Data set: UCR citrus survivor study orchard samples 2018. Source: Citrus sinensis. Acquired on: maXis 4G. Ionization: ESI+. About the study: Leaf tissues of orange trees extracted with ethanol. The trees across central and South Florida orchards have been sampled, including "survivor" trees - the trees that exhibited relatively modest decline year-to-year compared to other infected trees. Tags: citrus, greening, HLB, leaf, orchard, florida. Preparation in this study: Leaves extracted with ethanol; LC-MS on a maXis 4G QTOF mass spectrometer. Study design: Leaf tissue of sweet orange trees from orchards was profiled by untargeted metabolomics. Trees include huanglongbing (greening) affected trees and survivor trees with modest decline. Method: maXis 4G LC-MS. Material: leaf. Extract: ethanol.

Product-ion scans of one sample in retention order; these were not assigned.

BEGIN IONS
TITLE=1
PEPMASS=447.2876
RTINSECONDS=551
181.084 524
183.042 462
334.116 123
335.124 375
336.130 420
343.227 584
403.190 517
404.189 999
405.196 202
445.296 198
END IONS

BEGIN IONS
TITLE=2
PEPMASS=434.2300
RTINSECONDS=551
146.059 296
173.131 88
186.060 110
229.090 105
242.119 169
264.098 87
366.170 399
399.255 109
417.336 157
434.233 999
END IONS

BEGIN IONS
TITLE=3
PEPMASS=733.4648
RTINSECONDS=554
334.118 192
335.125 312
336.128 49
353.267 128
403.189 999
404.192 300
405.198 50
497.255 44
531.288 40
731.435 261
END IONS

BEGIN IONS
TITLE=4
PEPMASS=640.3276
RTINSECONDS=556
121.028 187
150.055 114
166.050 901
167.052 84
175.037 171
203.070 799
328.191 93
396.255 999
397.256 223
640.324 778
END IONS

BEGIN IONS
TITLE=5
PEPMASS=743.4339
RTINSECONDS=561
207.142 13
247.132 15
465.212 127
466.209 40
507.176 12
519.289 65
520.290 28
581.387 16
677.480 21
743.434 999
END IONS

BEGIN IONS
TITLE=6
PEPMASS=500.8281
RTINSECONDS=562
161.132 33
171.122 31
317.201 47
345.738 35
373.749 72
401.778 30
486.835 34
487.335 50
498.394 295
500.829 999
END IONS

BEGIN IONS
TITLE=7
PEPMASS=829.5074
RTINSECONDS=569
319.199 35
333.204 50
337.204 44
379.278 28
519.295 185
520.294 29
547.276 35
551.279 44
552.286 25
829.507 999
END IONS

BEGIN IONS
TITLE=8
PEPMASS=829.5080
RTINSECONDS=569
243.082 16
333.202 34
335.260 18
423.248 12
509.426 13
519.292 140
520.292 27
551.285 59
743.433 23
829.506 999
END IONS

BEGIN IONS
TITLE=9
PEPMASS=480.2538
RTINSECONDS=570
181.089 180
184.116 100
196.112 414
197.117 122
252.174 999
253.179 191
353.307 136
424.193 626
425.197 200
480.255 163
END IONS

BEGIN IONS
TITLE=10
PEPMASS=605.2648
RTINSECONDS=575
250.156 92
310.107 307
338.103 782
339.107 197
340.113 161
345.241 90
349.142 158
587.254 184
603.441 154
605.265 999
END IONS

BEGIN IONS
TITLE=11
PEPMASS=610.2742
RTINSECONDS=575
281.077 290
349.141 769
350.145 340
476.221 267
477.232 220
531.243 329
559.235 206
591.260 434
607.277 530
610.274 999
END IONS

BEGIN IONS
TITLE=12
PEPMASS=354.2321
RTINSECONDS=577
95.085 24
109.104 33
110.975 33
111.116 28
187.108 45
197.119 24
237.109 24
326.193 25
335.263 27
354.232 999
END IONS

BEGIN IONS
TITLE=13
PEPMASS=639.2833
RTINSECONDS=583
451.214 133
465.231 130
493.263 91
538.258 203
565.250 190
566.267 107
581.363 94
637.278 95
637.408 108
639.282 999
END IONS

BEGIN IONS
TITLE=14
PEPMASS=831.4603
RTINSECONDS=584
427.225 999
428.229 279
829.505 257
END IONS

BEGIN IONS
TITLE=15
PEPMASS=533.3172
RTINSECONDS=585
208.112 49
220.114 80
234.125 69
235.137 163
250.160 999
251.165 181
435.258 41
531.381 40
533.320 68
END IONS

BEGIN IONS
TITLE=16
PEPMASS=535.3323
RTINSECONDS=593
181.088 59
196.112 208
252.175 999
253.178 185
END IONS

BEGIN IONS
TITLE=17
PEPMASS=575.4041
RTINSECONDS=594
86.096 999
183.145 115
199.181 282
200.182 74
211.146 117
227.177 174
324.230 130
349.139 142
405.772 80
462.315 154
END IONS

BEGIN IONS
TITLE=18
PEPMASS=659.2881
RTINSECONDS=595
81.070 55
212.006 101
228.135 120
262.103 58
403.187 95
424.258 74
432.108 80
500.169 181
657.283 60
659.286 999
END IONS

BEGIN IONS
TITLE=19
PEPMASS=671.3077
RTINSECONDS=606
423.216 223
481.225 310
497.256 209
523.235 385
597.271 235
625.263 999
626.268 475
627.315 535
668.460 314
671.312 690
END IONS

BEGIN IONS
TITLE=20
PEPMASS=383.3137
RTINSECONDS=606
109.103 18
257.081 62
271.097 39
313.145 201
314.142 114
325.145 23
375.761 18
381.202 61
381.298 99
383.314 999
END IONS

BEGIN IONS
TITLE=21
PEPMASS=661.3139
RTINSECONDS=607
265.081 125
351.154 444
401.152 74
405.295 47
419.220 998
420.223 278
421.219 50
425.383 73
659.460 118
661.310 999
END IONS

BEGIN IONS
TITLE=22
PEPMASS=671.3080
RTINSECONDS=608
349.143 279
481.228 444
496.251 332
497.258 332
523.238 655
625.271 932
626.270 446
627.306 379
668.457 420
671.309 999
END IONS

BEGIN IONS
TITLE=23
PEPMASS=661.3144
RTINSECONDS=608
265.084 109
351.158 157
419.219 657
420.216 205
487.111 96
498.159 91
591.167 93
659.288 129
659.454 98
661.314 999
END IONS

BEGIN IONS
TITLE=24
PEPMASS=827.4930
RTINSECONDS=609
184.073 36
321.213 49
331.181 25
339.227 52
519.291 99
520.292 37
549.274 89
550.277 30
825.503 30
827.492 999
END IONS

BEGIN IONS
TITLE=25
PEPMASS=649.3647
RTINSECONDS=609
105.034 369
254.118 999
255.123 171
396.257 46
566.289 52
647.466 46
649.368 52
END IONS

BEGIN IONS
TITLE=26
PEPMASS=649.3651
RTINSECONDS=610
105.034 342
106.037 43
254.118 999
255.123 129
256.121 42
396.254 48
649.368 46
END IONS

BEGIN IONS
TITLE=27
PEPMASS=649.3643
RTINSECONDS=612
105.033 388
123.041 108
229.083 108
254.118 999
255.121 163
349.249 106
372.147 124
391.273 101
467.344 100
647.470 278
END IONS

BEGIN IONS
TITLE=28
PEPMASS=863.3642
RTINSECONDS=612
213.054 327
475.212 307
535.234 164
575.264 974
576.268 478
603.261 167
635.286 664
636.290 408
637.296 154
863.363 999
END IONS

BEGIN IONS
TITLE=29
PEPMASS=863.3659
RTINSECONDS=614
213.056 228
308.141 194
475.210 146
575.267 447
576.268 255
603.256 250
635.287 610
636.289 414
637.298 167
863.366 999
END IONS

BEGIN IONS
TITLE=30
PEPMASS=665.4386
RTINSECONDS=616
315.195 159
371.225 65
458.208 77
573.253 452
574.255 205
575.252 60
601.247 114
647.287 433
648.287 220
665.441 999
END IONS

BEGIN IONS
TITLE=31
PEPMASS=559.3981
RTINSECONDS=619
162.083 92
181.084 107
229.090 180
264.134 98
279.154 117
284.092 102
332.293 194
557.295 132
557.347 96
559.399 999
END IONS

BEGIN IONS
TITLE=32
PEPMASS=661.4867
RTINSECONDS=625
315.190 36
371.221 57
403.183 28
404.189 27
419.263 24
431.314 29
443.695 24
646.033 25
659.438 29
661.486 999
END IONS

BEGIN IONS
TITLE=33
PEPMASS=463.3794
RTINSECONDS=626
97.100 315
137.055 356
177.090 958
183.039 404
341.310 999
403.366 342
425.332 429
427.361 318
445.370 982
463.383 774
END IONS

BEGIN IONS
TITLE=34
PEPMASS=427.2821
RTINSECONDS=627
95.087 71
125.058 40
145.101 59
287.237 43
325.213 999
326.217 256
409.343 46
425.343 152
427.278 164
END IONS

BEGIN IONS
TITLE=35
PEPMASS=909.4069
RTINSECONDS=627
249.106 66
474.201 64
487.215 70
547.236 89
575.266 586
576.263 168
635.286 999
636.293 328
637.293 75
663.319 105
END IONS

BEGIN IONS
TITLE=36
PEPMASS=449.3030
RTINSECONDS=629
109.099 222
155.009 478
183.041 999
191.105 141
230.057 148
260.132 148
393.315 148
429.324 162
447.330 243
447.374 267
END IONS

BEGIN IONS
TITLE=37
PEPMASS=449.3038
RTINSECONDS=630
98.983 194
107.086 138
155.012 438
156.974 148
167.072 138
183.044 999
213.064 152
222.093 148
447.269 180
447.384 353
END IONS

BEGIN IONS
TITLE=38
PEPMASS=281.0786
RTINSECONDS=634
83.087 138
97.104 142
127.076 112
153.048 142
167.134 180
198.180 206
199.146 131
233.091 123
233.933 116
281.076 999
END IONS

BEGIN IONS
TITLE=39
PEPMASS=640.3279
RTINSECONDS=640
121.031 97
150.056 204
166.050 624
187.040 121
203.070 719
396.253 999
397.259 224
517.388 96
625.442 111
640.326 719
END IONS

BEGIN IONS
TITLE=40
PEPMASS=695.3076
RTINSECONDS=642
439.248 88
479.207 118
579.260 136
608.304 159
609.297 151
649.260 97
651.278 90
691.530 114
692.529 107
695.308 999
END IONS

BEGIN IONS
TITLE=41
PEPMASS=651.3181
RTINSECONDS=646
421.239 339
422.245 342
476.211 206
477.229 292
578.292 517
579.289 316
607.324 352
649.300 569
649.468 234
651.318 999
END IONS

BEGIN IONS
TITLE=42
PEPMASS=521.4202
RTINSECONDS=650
81.072 229
95.082 134
123.045 139
181.090 190
197.051 126
241.178 208
265.085 149
268.169 149
519.355 437
521.416 999
END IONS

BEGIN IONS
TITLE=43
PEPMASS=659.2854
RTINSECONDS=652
157.083 107
159.115 167
335.250 208
349.138 100
401.215 133
403.192 151
517.227 124
599.268 111
610.247 111
659.287 999
END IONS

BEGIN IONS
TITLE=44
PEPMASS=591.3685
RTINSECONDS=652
123.081 54
179.142 195
293.208 90
349.274 999
350.281 171
460.222 58
533.257 92
588.454 62
589.410 55
591.371 59
END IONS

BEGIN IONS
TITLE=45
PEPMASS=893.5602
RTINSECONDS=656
587.352 57
605.362 227
607.497 40
747.472 34
765.483 39
875.546 143
876.551 54
891.590 46
891.836 42
893.562 999
END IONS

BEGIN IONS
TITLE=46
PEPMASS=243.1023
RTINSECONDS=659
131.049 316
159.044 156
161.060 99
173.062 132
175.036 127
187.041 116
189.055 749
190.059 97
201.060 232
243.104 999
END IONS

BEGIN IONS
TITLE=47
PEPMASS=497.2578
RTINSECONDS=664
85.030 300
91.039 300
97.028 586
170.995 306
185.012 300
225.042 313
239.058 309
332.152 525
335.155 999
335.254 425
END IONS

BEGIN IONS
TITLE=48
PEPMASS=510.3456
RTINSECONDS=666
229.088 34
230.087 39
251.065 46
251.130 34
256.265 36
281.082 239
507.177 40
507.365 367
508.372 154
510.347 999
END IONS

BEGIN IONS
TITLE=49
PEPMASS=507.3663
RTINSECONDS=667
195.092 62
229.083 84
251.069 174
256.259 59
269.076 49
281.082 108
356.187 41
499.853 43
504.265 41
507.366 999
END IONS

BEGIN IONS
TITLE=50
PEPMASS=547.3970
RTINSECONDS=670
157.101 54
191.096 37
344.870 35
421.328 395
422.332 206
477.339 35
545.354 38
545.391 43
545.464 71
547.397 999
END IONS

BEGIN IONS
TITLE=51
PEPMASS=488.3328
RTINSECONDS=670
189.053 72
197.081 52
229.048 51
255.119 57
259.093 190
260.099 54
431.877 44
485.366 162
486.359 66
488.330 999
END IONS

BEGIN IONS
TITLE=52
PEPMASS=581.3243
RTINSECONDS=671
219.101 33
265.084 228
266.088 71
271.063 51
327.150 41
339.228 35
349.140 49
385.273 37
579.364 32
581.324 999
END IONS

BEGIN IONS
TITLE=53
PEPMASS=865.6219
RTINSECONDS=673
190.064 12
254.273 14
275.203 11
603.469 16
621.304 18
643.288 85
644.299 17
677.224 13
863.517 12
865.622 999
END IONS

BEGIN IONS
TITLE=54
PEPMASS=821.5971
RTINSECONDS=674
105.072 12
155.108 15
171.110 11
335.180 11
422.831 11
493.273 12
697.496 11
818.552 15
819.555 29
821.596 999
END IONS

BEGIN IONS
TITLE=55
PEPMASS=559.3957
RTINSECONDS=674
223.134 109
279.109 85
279.160 104
337.272 77
447.214 81
544.406 86
556.425 173
557.288 110
557.440 883
559.397 999
END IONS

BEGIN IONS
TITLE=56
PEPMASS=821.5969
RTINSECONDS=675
135.116 12
219.063 12
483.290 11
483.341 29
485.314 12
485.358 66
501.352 11
819.506 11
819.577 17
821.595 999
END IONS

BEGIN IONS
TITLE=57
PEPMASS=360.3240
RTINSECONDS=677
96.096 52
97.063 79
111.118 60
203.177 53
245.232 57
260.165 66
268.083 71
317.913 62
358.365 110
360.326 999
END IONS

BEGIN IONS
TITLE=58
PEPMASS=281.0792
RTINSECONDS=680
85.098 102
95.089 133
149.134 112
151.149 137
177.164 224
214.879 98
245.225 130
247.252 98
265.231 144
281.077 999
END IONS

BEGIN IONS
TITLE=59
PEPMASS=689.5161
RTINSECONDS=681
123.119 13
217.049 10
332.276 11
350.150 11
351.044 11
369.126 10
561.487 11
686.515 13
687.475 31
689.518 999
END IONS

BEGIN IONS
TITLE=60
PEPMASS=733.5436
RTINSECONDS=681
95.086 51
141.067 41
148.997 45
204.152 40
233.153 40
295.149 58
605.546 45
730.990 38
731.491 40
733.544 999
END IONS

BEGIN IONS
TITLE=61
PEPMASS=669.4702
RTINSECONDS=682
133.086 77
333.208 223
346.248 45
389.230 83
411.099 48
441.114 45
609.787 46
667.307 104
667.464 86
669.472 999
END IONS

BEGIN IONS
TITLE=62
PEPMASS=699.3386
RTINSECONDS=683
551.258 301
571.469 502
572.477 343
575.503 639
626.313 188
653.299 983
654.301 734
655.353 664
656.349 420
699.337 999
END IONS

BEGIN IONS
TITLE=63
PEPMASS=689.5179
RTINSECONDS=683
246.205 26
259.100 27
311.140 27
349.140 57
406.247 28
428.283 30
687.367 30
687.485 33
687.521 29
689.516 999
END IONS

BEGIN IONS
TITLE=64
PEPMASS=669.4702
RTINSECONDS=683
311.294 81
333.207 155
335.220 109
336.219 43
345.239 72
349.139 56
389.229 62
667.348 115
667.458 83
669.469 999
END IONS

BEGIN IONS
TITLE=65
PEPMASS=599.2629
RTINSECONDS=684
259.100 14
345.242 8
483.183 39
484.182 15
498.203 16
571.228 16
572.242 8
596.604 9
597.491 9
599.264 999
END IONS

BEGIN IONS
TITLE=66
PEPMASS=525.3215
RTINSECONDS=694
155.016 18
210.089 12
265.084 23
343.335 16
387.118 13
483.345 16
485.355 25
505.367 15
523.408 16
525.323 999
END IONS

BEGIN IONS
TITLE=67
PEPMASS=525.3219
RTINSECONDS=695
170.029 17
182.094 24
281.078 36
399.198 19
505.465 19
522.399 22
522.597 28
523.257 29
523.382 24
525.323 999
END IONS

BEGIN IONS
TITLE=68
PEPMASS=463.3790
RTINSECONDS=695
119.088 256
151.076 196
173.097 196
177.092 235
183.066 283
401.340 198
443.354 191
461.327 172
461.363 237
463.374 999
END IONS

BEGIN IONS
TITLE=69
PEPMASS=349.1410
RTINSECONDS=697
80.950 75
141.101 61
151.097 83
174.990 67
179.145 104
281.287 92
291.122 71
334.173 69
347.190 94
349.144 999
END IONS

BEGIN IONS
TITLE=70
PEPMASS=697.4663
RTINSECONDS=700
125.020 31
155.017 32
363.214 373
364.222 49
419.241 196
420.239 43
501.348 48
575.506 76
695.344 47
697.464 999
END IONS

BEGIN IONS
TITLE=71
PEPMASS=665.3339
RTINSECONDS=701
473.235 88
485.234 97
503.249 79
543.410 98
559.270 258
560.267 113
587.271 94
619.292 315
620.297 156
665.335 999
END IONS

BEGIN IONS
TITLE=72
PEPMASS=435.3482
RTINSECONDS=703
141.052 342
153.056 999
225.119 429
281.178 411
309.204 498
337.236 384
379.282 439
417.339 498
433.374 467
435.350 930
END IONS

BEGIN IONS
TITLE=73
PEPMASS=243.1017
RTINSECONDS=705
131.048 605
159.041 221
161.058 142
173.061 327
187.037 295
188.073 142
189.055 999
201.052 283
228.046 110
243.103 848
END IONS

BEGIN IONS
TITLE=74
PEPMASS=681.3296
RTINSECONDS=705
147.116 105
420.236 127
503.238 392
504.243 211
549.276 210
550.298 117
593.276 829
677.530 105
678.555 139
681.328 999
END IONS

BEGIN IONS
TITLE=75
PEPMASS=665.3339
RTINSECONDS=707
147.065 187
149.045 164
429.086 215
475.208 189
535.236 149
577.279 194
636.293 311
637.300 194
663.461 265
665.335 999
END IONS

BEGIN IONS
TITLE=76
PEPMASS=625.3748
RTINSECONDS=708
83.085 23
275.200 47
335.264 25
497.422 209
498.424 67
622.027 82
622.306 120
623.335 63
623.499 26
625.374 999
END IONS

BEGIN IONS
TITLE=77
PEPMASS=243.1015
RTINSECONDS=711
131.049 305
144.054 144
155.085 183
172.092 155
173.064 144
185.060 199
189.057 999
200.044 166
201.058 393
202.056 160
END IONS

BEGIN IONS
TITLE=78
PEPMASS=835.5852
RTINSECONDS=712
575.513 49
576.498 46
613.482 58
653.525 55
671.542 635
672.543 217
831.548 63
831.620 101
833.581 181
835.586 999
END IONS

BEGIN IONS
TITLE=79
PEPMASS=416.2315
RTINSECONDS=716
81.069 887
95.085 602
135.116 484
149.134 527
151.077 999
159.116 565
175.150 645
243.208 577
261.222 769
286.108 577
END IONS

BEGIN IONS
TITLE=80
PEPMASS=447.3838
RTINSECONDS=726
137.058 213
151.074 216
187.038 281
416.363 381
417.372 374
427.357 247
444.423 470
445.225 206
445.425 501
447.387 999
END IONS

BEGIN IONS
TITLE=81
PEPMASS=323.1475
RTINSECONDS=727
203.035 221
210.086 195
213.054 236
223.095 203
239.070 628
241.051 259
241.092 189
255.064 192
281.078 745
323.147 999
END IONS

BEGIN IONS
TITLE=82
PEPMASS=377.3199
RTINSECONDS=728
83.085 217
238.959 112
252.192 175
257.082 191
283.247 105
313.146 390
319.229 163
375.243 198
375.273 122
377.316 999
END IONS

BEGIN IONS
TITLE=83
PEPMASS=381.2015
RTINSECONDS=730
137.055 103
173.089 96
215.077 152
257.079 341
271.100 105
313.144 999
314.148 93
340.359 91
379.174 121
381.200 479
END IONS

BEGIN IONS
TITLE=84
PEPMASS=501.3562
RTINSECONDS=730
126.111 120
150.026 157
195.101 157
198.191 110
253.177 110
423.344 132
463.360 187
498.413 107
499.254 441
501.357 999
END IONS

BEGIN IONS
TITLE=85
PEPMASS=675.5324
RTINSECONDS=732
552.498 81
553.506 58
657.531 58
658.526 74
672.526 72
673.335 70
673.420 62
673.510 470
673.776 60
675.529 999
END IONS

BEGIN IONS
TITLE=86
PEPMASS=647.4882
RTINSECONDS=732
315.201 175
335.223 158
371.224 141
644.419 139
645.307 226
645.350 195
645.429 199
645.478 216
645.504 231
647.491 999
END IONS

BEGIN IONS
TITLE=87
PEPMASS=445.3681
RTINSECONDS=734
83.087 365
121.102 339
163.152 436
289.290 375
307.293 365
427.353 332
443.220 362
443.335 409
443.387 365
445.374 999
END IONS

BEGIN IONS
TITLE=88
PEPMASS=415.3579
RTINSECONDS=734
125.059 67
151.075 191
152.079 45
153.055 999
177.092 89
191.107 62
205.123 45
415.359 54
END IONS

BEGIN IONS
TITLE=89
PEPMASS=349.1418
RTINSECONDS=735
99.077 643
123.085 799
125.061 866
147.117 977
249.224 822
264.160 777
292.105 755
293.139 710
313.125 710
331.268 999
END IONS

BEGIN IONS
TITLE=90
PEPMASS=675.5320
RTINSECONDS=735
349.144 136
350.156 67
479.353 61
657.516 118
658.525 64
672.539 82
673.423 66
673.501 504
673.770 101
675.534 999
END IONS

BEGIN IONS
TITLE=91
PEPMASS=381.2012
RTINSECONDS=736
123.041 109
179.074 92
193.083 142
197.082 90
215.070 129
257.079 229
271.091 126
313.143 999
314.148 292
381.198 411
END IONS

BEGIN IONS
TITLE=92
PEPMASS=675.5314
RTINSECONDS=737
349.141 123
479.355 223
552.498 129
553.498 96
657.522 195
658.518 109
672.501 113
673.433 97
673.502 298
675.533 999
END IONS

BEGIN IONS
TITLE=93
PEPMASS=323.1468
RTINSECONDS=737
213.055 209
229.049 230
239.070 303
255.068 497
281.078 999
282.082 203
297.110 478
299.086 206
311.133 263
323.147 923
END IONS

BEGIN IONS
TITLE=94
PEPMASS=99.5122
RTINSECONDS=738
79.000 254
88.004 527
89.004 116
97.010 999
END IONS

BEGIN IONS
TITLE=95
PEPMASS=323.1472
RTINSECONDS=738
191.068 108
239.068 252
253.084 98
255.061 163
281.079 378
285.113 96
297.113 212
321.127 168
321.164 104
323.149 999
END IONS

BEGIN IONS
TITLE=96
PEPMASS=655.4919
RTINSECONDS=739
117.068 107
119.087 577
327.162 185
337.269 128
638.536 121
653.353 180
653.423 144
653.470 240
653.573 119
655.489 999
END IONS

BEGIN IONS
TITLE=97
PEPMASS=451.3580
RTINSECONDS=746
159.080 76
171.083 86
185.096 98
187.038 144
187.077 461
209.082 72
209.094 67
211.118 63
433.346 94
451.360 999
END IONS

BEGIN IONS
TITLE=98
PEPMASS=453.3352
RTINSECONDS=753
187.037 503
188.042 47
205.050 23
209.079 41
389.243 21
417.349 25
451.231 52
451.275 28
453.335 999
END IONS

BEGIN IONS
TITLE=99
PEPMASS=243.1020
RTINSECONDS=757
131.052 212
152.059 93
175.048 100
187.042 142
189.056 613
201.057 109
213.061 116
215.066 84
230.871 109
243.105 999
END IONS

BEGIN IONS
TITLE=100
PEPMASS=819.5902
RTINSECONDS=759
109.101 26
176.968 22
385.182 40
815.519 21
815.574 24
815.746 20
816.539 43
816.615 20
817.589 67
819.589 999
END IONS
